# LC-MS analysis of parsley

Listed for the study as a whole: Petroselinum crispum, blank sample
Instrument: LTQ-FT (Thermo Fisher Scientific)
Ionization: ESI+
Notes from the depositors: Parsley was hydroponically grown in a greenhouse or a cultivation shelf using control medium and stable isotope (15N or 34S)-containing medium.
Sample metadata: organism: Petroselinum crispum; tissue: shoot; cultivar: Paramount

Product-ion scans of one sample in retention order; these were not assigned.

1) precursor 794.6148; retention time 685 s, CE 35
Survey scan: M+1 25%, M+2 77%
    (290.9011 4)
    (542.4927 100)
    (625.5179 4)
    (626.2803 36)
    (709.6418 8)
    (710.3773 51)

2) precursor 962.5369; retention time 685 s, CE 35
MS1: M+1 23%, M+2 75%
    (290.8846 18)
    (542.3484 50)
    (626.4631 15)
    (710.1638 39)
    (793.5217 36)
    (794.2950 57)
    (878.1521 100)
    (919.2647 22)

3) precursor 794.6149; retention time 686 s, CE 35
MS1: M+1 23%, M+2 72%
    (290.8965 5)
    (458.6871 18)
    (542.4216 100)
    (625.8770 13)
    (626.5076 32)
    (709.3487 4)
    (710.1623 60)

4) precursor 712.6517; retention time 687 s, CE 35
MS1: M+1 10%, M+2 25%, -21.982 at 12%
    (290.6798 5)
    (460.4709 4)
    (542.5006 29)
    (544.4579 100)
    (625.9457 3)
    (628.2186 60)
    (638.4121 5)

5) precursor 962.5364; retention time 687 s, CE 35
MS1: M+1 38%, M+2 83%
    (458.9394 10)
    (542.5933 65)
    (626.0751 98)
    (794.1874 100)
    (877.6229 23)

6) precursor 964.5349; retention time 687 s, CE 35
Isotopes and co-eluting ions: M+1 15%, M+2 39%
    (376.8128 36)
    (460.4125 28)
    (542.3538 18)
    (544.3586 67)
    (628.1766 40)
    (710.1877 36)
    (712.6686 33)
    (794.3618 29)
    (796.0058 100)
    (880.3975 52)
    (918.5419 28)

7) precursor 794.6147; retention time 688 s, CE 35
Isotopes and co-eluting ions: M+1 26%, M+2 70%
    (290.7023 5)
    (458.6730 18)
    (542.4720 100)
    (625.7267 6)
    (626.4120 38)
    (710.1938 60)

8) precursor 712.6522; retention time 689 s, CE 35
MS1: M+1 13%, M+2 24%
    (290.7242 9)
    (310.9145 7)
    (458.3315 11)
    (542.5228 46)
    (544.4819 100)
    (545.1480 5)
    (625.7040 23)
    (627.8431 30)
    (628.5706 19)
    (689.5565 12)

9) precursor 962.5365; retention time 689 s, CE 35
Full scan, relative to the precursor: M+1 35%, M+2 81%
    (709.5164 21)
    (710.5007 36)
    (794.1775 100)
    (877.6301 51)

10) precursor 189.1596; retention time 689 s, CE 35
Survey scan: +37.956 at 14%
    (59.8997 20)
    (83.9302 8)
    (129.9523 100)

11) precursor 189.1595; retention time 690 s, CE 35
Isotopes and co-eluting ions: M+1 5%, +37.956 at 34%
    (59.9309 20)
    (84.0228 7)
    (130.0031 100)

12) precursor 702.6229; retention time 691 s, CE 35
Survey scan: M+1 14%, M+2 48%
    (450.5290 19)
    (459.1031 4)
    (477.0015 10)
    (520.4431 5)
    (532.5945 17)
    (534.6755 100)
    (544.4476 12)
    (615.8885 13)
    (618.0837 69)
    (618.6969 8)
    (628.4554 4)

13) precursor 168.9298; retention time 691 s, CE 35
    (84.8963 100)

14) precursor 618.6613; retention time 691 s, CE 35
    (450.6564 5)
    (534.4814 100)

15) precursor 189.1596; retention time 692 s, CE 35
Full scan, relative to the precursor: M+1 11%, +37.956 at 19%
    (59.9179 20)
    (83.9341 8)
    (129.9796 100)

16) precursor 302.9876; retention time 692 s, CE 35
    (114.9912 7)
    (168.0580 5)
    (202.7839 4)
    (217.0700 4)
    (218.9783 83)
    (227.1485 8)
    (228.9161 8)
    (231.2030 100)
    (232.2597 14)
    (284.8632 46)

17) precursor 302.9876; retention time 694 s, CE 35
    (117.0020 7)
    (122.8663 100)
    (130.0306 8)
    (157.9995 7)
    (166.8259 8)
    (218.8205 86)
    (226.8382 16)
    (231.1669 64)
    (232.2665 7)
    (235.0169 5)
    (284.7745 46)
    (286.1269 6)
    (294.0007 10)

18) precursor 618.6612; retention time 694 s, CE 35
    (376.3222 3)
    (390.9570 16)
    (393.0543 6)
    (448.3931 6)
    (466.9814 3)
    (474.7464 4)
    (488.6800 4)
    (532.4692 8)
    (534.0446 100)
    (534.7620 79)
    (542.8663 7)
    (572.5919 45)

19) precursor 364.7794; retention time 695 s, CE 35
    (185.1176 7)
    (195.1539 15)
    (202.8371 5)
    (231.9844 100)
    (250.1487 6)
    (280.9502 90)
    (297.1145 6)
    (305.1719 11)
    (346.9999 16)
    (348.1425 21)

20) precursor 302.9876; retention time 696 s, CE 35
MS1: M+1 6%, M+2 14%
    (122.8758 100)
    (170.8972 4)
    (219.0120 13)
    (227.0518 9)
    (231.0144 14)
    (257.1697 7)
    (268.0525 5)
    (272.9651 10)
    (285.2550 13)
    (286.0666 9)

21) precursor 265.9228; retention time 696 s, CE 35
    (81.0201 4)
    (84.9807 6)
    (86.8636 9)
    (98.9160 8)
    (104.1181 35)
    (108.9274 5)
    (122.0136 9)
    (127.0554 6)
    (129.0185 4)
    (144.0237 4)
    (181.9644 100)

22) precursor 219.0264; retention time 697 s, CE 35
    (72.0617 19)
    (89.9484 5)
    (129.9898 100)
    (148.0119 14)
    (156.1802 22)
    (159.9918 25)
    (162.9538 16)
    (172.9514 24)
    (176.8306 10)
    (183.9702 13)
    (189.1605 58)
    (200.1242 36)
    (201.0974 90)
    (202.1561 23)

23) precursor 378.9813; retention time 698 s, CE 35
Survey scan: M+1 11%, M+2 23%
    (208.9089 100)

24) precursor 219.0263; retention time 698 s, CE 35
    (117.1080 6)
    (130.0346 34)
    (130.8860 6)
    (145.9390 4)
    (156.1520 7)
    (159.1913 10)
    (173.1070 44)
    (175.0120 10)
    (189.1358 54)
    (191.0524 9)
    (200.1306 6)
    (201.1677 100)

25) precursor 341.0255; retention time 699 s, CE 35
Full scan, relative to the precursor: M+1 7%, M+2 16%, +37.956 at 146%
    (182.9973 3)
    (209.0019 100)
    (281.1526 10)
    (322.9238 17)
    (323.9763 14)

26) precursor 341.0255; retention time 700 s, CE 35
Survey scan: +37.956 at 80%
    (208.8994 100)
    (281.1965 6)
    (322.0202 4)
    (323.1093 18)
    (324.1364 21)

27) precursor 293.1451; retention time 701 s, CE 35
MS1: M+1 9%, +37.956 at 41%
    (122.8893 9)
    (134.1387 8)
    (146.9346 92)
    (148.0935 25)
    (199.1032 7)
    (202.1759 8)
    (208.9868 100)
    (230.9756 31)
    (232.0113 28)
    (261.8278 13)
    (263.1012 60)
    (275.0212 78)
    (276.1794 7)

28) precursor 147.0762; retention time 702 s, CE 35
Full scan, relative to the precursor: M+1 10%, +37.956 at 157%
    (129.9592 100)

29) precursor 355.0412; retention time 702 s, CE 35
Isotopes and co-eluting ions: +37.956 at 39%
    (192.9447 14)
    (208.9678 27)
    (211.0372 5)
    (222.9030 14)
    (226.2503 6)
    (227.1026 9)
    (238.9287 7)
    (308.9164 9)
    (326.3147 18)
    (331.0576 17)
    (337.0669 100)
    (338.0097 56)

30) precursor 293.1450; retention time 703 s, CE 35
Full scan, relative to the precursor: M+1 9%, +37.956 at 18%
    (129.9375 7)
    (147.0500 100)
    (209.0366 5)
    (275.0428 11)

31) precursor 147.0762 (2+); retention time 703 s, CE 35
    (129.9378 100)

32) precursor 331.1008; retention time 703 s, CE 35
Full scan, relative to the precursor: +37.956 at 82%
    (169.1043 4)
    (185.0692 5)
    (313.2500 30)
    (314.1254 100)

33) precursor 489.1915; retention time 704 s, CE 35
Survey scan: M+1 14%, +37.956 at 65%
    (147.0523 99)
    (221.8904 22)
    (343.2544 90)
    (356.8071 47)
    (374.3298 100)
    (384.2031 22)
    (428.1725 76)

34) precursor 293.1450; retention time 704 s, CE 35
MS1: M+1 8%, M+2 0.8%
    (130.0613 4)
    (147.0921 100)

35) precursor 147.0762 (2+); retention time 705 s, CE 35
    (129.9727 100)

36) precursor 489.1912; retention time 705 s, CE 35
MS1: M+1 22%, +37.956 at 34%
    (147.1621 39)
    (190.9234 33)
    (374.1583 23)
    (391.4608 100)
    (428.9594 62)
    (444.5177 58)
    (453.0561 21)
    (471.3070 48)

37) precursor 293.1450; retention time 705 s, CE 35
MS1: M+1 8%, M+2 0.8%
    (130.0394 6)
    (131.1501 4)
    (132.0689 25)
    (147.0163 100)
    (148.0405 97)
    (232.9183 12)
    (248.1071 4)
    (258.0995 5)
    (266.1760 4)
    (275.9413 10)
    (276.8604 4)

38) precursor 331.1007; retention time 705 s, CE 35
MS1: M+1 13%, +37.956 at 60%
    (169.0666 4)
    (185.0610 5)
    (313.1468 19)
    (314.1149 100)

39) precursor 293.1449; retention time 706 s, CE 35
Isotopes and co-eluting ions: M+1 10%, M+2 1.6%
    (131.1152 5)
    (132.0621 19)
    (146.9653 100)
    (147.9325 71)
    (232.9951 5)
    (258.1138 10)
    (275.3378 4)
    (276.0468 5)
    (277.3182 4)

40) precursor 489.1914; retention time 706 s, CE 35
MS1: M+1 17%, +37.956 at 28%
    (146.9105 100)
    (295.9594 9)
    (330.0090 12)
    (342.2880 18)
    (471.2176 23)
    (473.1663 24)

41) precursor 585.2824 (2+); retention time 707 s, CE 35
    (177.1875 59)
    (297.8068 43)
    (322.9757 41)
    (409.2184 20)
    (414.1542 15)
    (421.4673 28)
    (439.0258 100)
    (439.9103 22)
    (465.1035 24)
    (511.7755 62)
    (522.8867 76)
    (539.0133 26)
    (567.1456 98)
    (774.7170 24)

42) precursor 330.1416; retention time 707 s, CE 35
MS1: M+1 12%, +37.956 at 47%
    (184.0811 100)
    (312.1533 20)

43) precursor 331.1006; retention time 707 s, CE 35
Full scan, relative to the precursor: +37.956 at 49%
    (169.0470 3)
    (185.0703 5)
    (313.0843 30)
    (314.1373 100)

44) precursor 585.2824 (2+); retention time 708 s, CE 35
    (184.0553 70)
    (224.1280 65)
    (381.2134 33)
    (402.7075 33)
    (437.2781 80)
    (439.1732 100)
    (539.2051 64)
    (549.3946 26)
    (567.2624 62)

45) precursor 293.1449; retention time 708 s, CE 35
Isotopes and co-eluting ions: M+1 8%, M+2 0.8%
    (130.0629 4)
    (131.9884 22)
    (146.9969 100)
    (148.0540 76)
    (258.1413 5)
    (276.0085 12)

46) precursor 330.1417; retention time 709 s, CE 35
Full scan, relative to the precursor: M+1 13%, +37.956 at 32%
    (183.9917 100)
    (312.2040 14)

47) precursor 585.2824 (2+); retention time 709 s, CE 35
    (185.0252 24)
    (222.1362 84)
    (259.8802 40)
    (299.1070 22)
    (335.4496 56)
    (346.8947 73)
    (381.0190 25)
    (421.7435 37)
    (429.3850 27)
    (439.1716 100)
    (445.9982 24)
    (508.1649 18)
    (567.4122 78)
    (789.7417 22)

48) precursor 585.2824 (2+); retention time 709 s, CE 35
    (221.9081 81)
    (348.3636 100)
    (439.9641 67)
    (448.4803 26)
    (453.1160 20)
    (488.1813 94)
    (567.9944 32)

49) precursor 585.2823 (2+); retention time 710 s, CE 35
    (188.8619 14)
    (218.1549 12)
    (322.8164 7)
    (329.4114 18)
    (339.2892 8)
    (347.2142 10)
    (365.3401 21)
    (439.2054 66)
    (487.2144 100)
    (531.1166 8)
    (539.0529 9)
    (656.2626 33)

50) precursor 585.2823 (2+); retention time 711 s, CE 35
    (222.1618 56)
    (249.0111 28)
    (314.9939 16)
    (347.1792 33)
    (434.2661 12)
    (439.1528 100)
    (439.8323 47)
    (487.1006 83)
    (488.1040 14)
    (531.1357 14)

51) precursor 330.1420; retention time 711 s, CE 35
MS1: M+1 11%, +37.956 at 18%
    (183.9697 100)
    (312.0663 16)

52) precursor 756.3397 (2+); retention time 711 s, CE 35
    (324.2260 40)
    (325.2179 43)
    (355.3133 34)
    (400.0043 100)
    (432.0389 28)
    (610.1689 64)

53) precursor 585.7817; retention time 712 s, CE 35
    (184.0972 23)
    (315.1552 9)
    (406.8755 8)
    (439.2207 100)
    (439.8827 20)
    (487.2164 16)
    (526.1536 9)
    (527.0336 11)

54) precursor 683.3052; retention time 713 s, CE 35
    (223.0353 7)
    (339.8904 5)
    (340.9717 9)
    (356.1184 19)
    (476.4385 8)
    (499.2520 44)
    (536.2322 6)
    (537.1221 100)
    (546.8035 23)
    (646.5577 18)

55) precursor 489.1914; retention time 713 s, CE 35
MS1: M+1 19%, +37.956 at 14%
    (147.0849 29)
    (147.9769 26)
    (255.1051 8)
    (339.0167 8)
    (343.9229 100)
    (454.0448 13)

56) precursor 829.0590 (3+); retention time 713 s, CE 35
    (435.2891 44)
    (486.6420 58)
    (697.3807 100)

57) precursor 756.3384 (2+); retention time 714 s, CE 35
    (342.2238 37)
    (486.8157 100)
    (495.8476 50)
    (509.7200 55)
    (657.9608 46)
    (665.8808 51)

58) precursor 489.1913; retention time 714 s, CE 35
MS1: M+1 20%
    (146.9842 38)
    (148.0671 52)
    (300.3610 15)
    (330.1332 14)
    (339.1540 14)
    (341.0562 10)
    (343.0705 14)
    (344.1590 100)
    (347.0329 4)
    (360.1033 6)
    (370.2368 5)
    (392.0680 13)
    (472.0101 18)

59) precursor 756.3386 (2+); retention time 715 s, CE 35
    (252.2597 21)
    (325.0270 25)
    (413.0240 10)
    (413.9868 9)
    (618.3106 32)
    (658.2127 24)
    (738.3911 100)

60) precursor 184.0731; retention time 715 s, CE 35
    (60.0125 12)
    (85.9147 100)
    (124.8907 28)
    (165.9887 3)
